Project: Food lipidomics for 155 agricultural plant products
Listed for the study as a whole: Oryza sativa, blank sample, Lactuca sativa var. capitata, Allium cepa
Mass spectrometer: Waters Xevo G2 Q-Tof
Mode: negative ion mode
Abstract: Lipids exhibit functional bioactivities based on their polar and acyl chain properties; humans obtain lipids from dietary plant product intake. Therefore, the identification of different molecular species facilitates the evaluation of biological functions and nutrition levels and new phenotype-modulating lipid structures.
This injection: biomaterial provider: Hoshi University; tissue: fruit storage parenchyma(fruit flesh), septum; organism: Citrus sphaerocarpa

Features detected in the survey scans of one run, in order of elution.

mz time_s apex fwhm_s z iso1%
738.6629 386 5.7e2 3 1 55
173.0107 386 3.2e2 2 - -
405.0326 386 2.1e2 3 - -
672.4637 386 5.4e2 5 - -
928.7560 386 1.8e2 2 - -
693.4581 386 4.5e2 2 - -
874.6831 386 3.1e2 4 - -
899.6987 386 2.7e2 5 - -
768.6770 386 2.4e2 2 - -
187.9434 386 1.4e2 2 - -
773.6625 387 2.1e2 3 - -
785.6547 387 1.8e2 5 - -
852.6440 387 3.0e2 5 - -
159.9750 387 2.6e2 2 - -
673.4683 387 3.8e2 3 - -
696.4624 387 3.7e2 3 - -
734.4537 387 2.6e2 2 - -
556.4892 387 1.8e2 2 - -
882.6484 387 1.3e2 2 - -
322.7196 387 3.7e2 2 - -
116.9275 387 2.4e2 2 - -
699.4961 388 3.7e2 3 - -
900.6593 388 2.5e2 1 - -
900.7154 388 2.0e2 1 - -
144.8819 388 3.0e2 6 - -
897.6749 388 2.8e2 1 - -
739.6570 388 2.6e2 2 - -
874.6583 388 1.2e2 3 - -
673.4868 388 3.8e2 4 - -
700.4917 388 1.8e2 1 - -
106.0389 388 1.5e2 2 - -
125.0340 388 1.4e2 2 - -
318.7245 388 1.2e2 2 - -
698.4786 389 4.8e2 4 - -
299.2010 389 4.2e2 4 - -
142.8822 389 2.4e2 3 - -
694.4566 389 1.6e2 1 - -
139.0089 389 1.3e2 3 - -
107.0258 389 1.2e2 2 - -
555.4858 389 3.2e2 3 - -
320.7093 389 3.6e2 2 - -
1445.9292 389 2.1e2 7 - -
802.5588 389 1.3e2 2 - -
672.4802 390 5.1e2 4 - -
756.4311 390 1.7e2 2 - -
121.0401 390 1.1e2 2 - -
693.4516 390 3.6e2 7 - -
700.5017 390 1.4e2 2 - -
734.4639 390 1.9e2 2 - -
755.5532 390 1.7e2 2 - -
880.6670 390 1.6e2 2 - -
192.0220 390 2.9e2 2 - -
129.0225 390 2.4e2 3 - -
115.0025 391 2.7e2 3 - -
890.6666 391 1.7e2 1 - -
182.8350 391 1.5e2 3 - -
200.8571 391 1.0e2 1 - -
587.5060 391 4.6e2 1 - -
885.6796 391 2.4e2 1 - -
197.8089 391 1.7e2 2 - -
856.6680 391 4.4e2 2 - -
322.7181 391 3.9e2 3 - -
842.6767 391 1.7e2 3 - -
318.7258 391 1.0e2 2 - -
136.0495 392 2.5e2 2 - -
106.0406 392 1.2e2 2 - -
669.4513 392 5.5e2 3 - -
1444.9333 392 5.4e2 2 - -
899.6861 392 5.2e2 3 1 66
124.0516 392 1.8e2 2 - -
696.4718 392 5.1e2 3 - -
173.0098 392 3.2e2 1 - -
130.0403 392 1.7e2 2 - -
884.6703 392 1.4e2 2 - -
134.8953 393 2.7e2 2 - -
115.0056 393 2.2e2 2 - -
187.9426 393 1.6e2 3 - -
787.6935 393 1.5e2 2 - -
880.6895 393 4.1e2 1 - -
901.7023 394 2.2e2 1 - -
109.0418 394 4.9e2 3 - -
900.7140 394 3.8e2 3 - -
573.5088 394 2.2e2 2 - -
748.4945 394 3.2e2 2 - -
698.4783 394 1.9e2 2 - -
740.6936 394 1.3e2 2 - -
130.0420 394 1.2e2 4 - -
731.4993 395 3.3e2 2 - -
173.0032 395 3.3e2 2 - -
320.7164 395 4.6e2 4 - -
106.0417 395 2.4e2 1 - -
1444.9297 395 1.8e2 3 - -
756.4483 395 1.5e2 3 - -
650.4994 395 3.1e2 5 - -
787.6699 395 1.4e2 2 - -
299.1990 395 4.4e2 3 - -
842.6771 395 3.4e2 2 - -
144.8803 396 5.2e2 1 - -
136.0478 396 2.1e2 3 - -
101.9316 396 1.9e2 2 - -
634.5179 396 2.8e2 2 - -
123.0558 396 2.2e2 3 - -
758.6698 396 2.0e2 2 - -
769.3945 396 1.5e2 2 - -
589.5132 396 3.6e2 2 - -
763.6060 396 3.1e2 3 - -
773.5048 396 2.6e2 3 - -
155.9504 396 2.2e2 4 - -
651.4965 396 1.6e2 3 - -
783.6015 397 5.0e2 1 - -
669.4471 397 3.6e2 3 - -
793.4205 397 2.1e2 3 - -
673.4773 397 3.9e2 6 - -
299.2064 397 3.1e2 3 - -
911.7102 397 2.9e2 2 - -
608.4965 397 3.4e2 2 - -
698.4845 397 2.5e2 2 - -
182.8367 397 2.5e2 3 - -
405.0295 397 2.2e2 1 - -
101.9363 397 2.0e2 2 - -
162.8945 397 1.2e2 2 - -
854.6505 397 4.8e2 1 - -
219.8460 397 2.1e2 2 - -
148.0513 397 1.6e2 6 - -
888.6999 398 5.9e2 3 1 32
192.0278 398 2.8e2 1 - -
884.6631 398 1.6e2 2 - -
288.7585 398 1.1e2 3 - -
757.6676 398 4.8e2 2 - -
299.1979 398 4.5e2 2 - -
699.4953 398 5.2e2 3 - -
322.7157 398 4.1e2 4 - -
740.6713 398 2.3e2 2 - -
881.7080 398 2.0e2 1 - -
159.9736 398 1.9e2 2 - -
1443.9383 398 1.7e2 2 - -
763.5930 398 1.7e2 3 - -
324.7089 398 1.6e2 2 - -
674.4810 398 1.4e2 2 - -
115.0015 399 4.1e2 2 - -
877.6831 399 2.9e2 2 - -
842.6412 399 2.5e2 2 - -
877.6691 399 3.3e2 3 - -
673.4718 399 4.2e2 3 - -
693.4519 399 3.2e2 2 - -
200.8574 399 1.4e2 2 - -
106.0387 399 1.3e2 4 - -
889.7109 399 3.4e2 2 - -
770.4272 400 1.2e2 2 - -
130.0416 400 1.4e2 2 - -
134.0361 400 2.4e2 2 - -
324.7150 400 1.6e2 2 - -
758.4570 400 1.2e2 2 - -
734.4688 400 5.1e2 2 - -
670.4468 400 2.6e2 3 - -
1443.8999 400 1.9e2 2 - -
741.6811 400 1.5e2 2 - -
911.6941 401 3.6e2 3 - -
904.6879 401 2.3e2 6 - -
1420.9162 401 1.2e2 2 - -
799.6704 401 1.2e2 2 - -
914.7183 401 5.2e2 4 - -
320.7199 401 3.1e2 4 - -
127.0491 401 2.9e2 2 - -
180.8551 401 2.5e2 2 - -
134.8926 401 1.6e2 2 - -
752.6859 401 1.2e2 2 - -
913.7157 401 5.5e2 4 - -
121.0416 401 2.6e2 1 - -
146.9649 401 1.5e2 3 - -
691.4334 401 1.4e2 2 - -
124.0472 402 1.3e2 5 - -
904.6961 402 2.6e2 1 - -
699.4995 402 2.0e2 4 - -
107.0238 402 1.8e2 4 - -
669.4575 402 4.4e2 3 - -
734.4618 402 2.1e2 2 - -
187.9415 402 1.8e2 3 - -
183.9503 403 9.9e1 1 - -
123.0591 403 2.2e2 2 - -
930.7172 403 1.9e2 2 - -
312.9299 403 1.2e2 2 - -
320.7137 403 5.6e2 2 - -
1447.9500 403 2.0e2 2 - -
102.9353 403 1.4e2 2 - -
697.4732 404 5.1e2 6 - -
1467.9579 404 9.9e1 4 - -
696.4630 404 3.5e2 2 - -
485.2747 404 1.4e2 3 - -
115.0001 404 9.9e1 2 - -
136.0533 405 3.0e2 3 - -
122.0374 405 2.1e2 2 - -
137.0075 405 1.2e2 3 - -
693.4549 405 4.8e2 2 - -
771.3890 406 1.2e2 2 - -
201.9558 406 1.1e2 2 - -
672.4679 406 5.6e2 5 - -
322.7150 406 5.2e2 4 - -
698.4827 406 2.3e2 5 - -
192.0245 407 3.1e2 2 - -
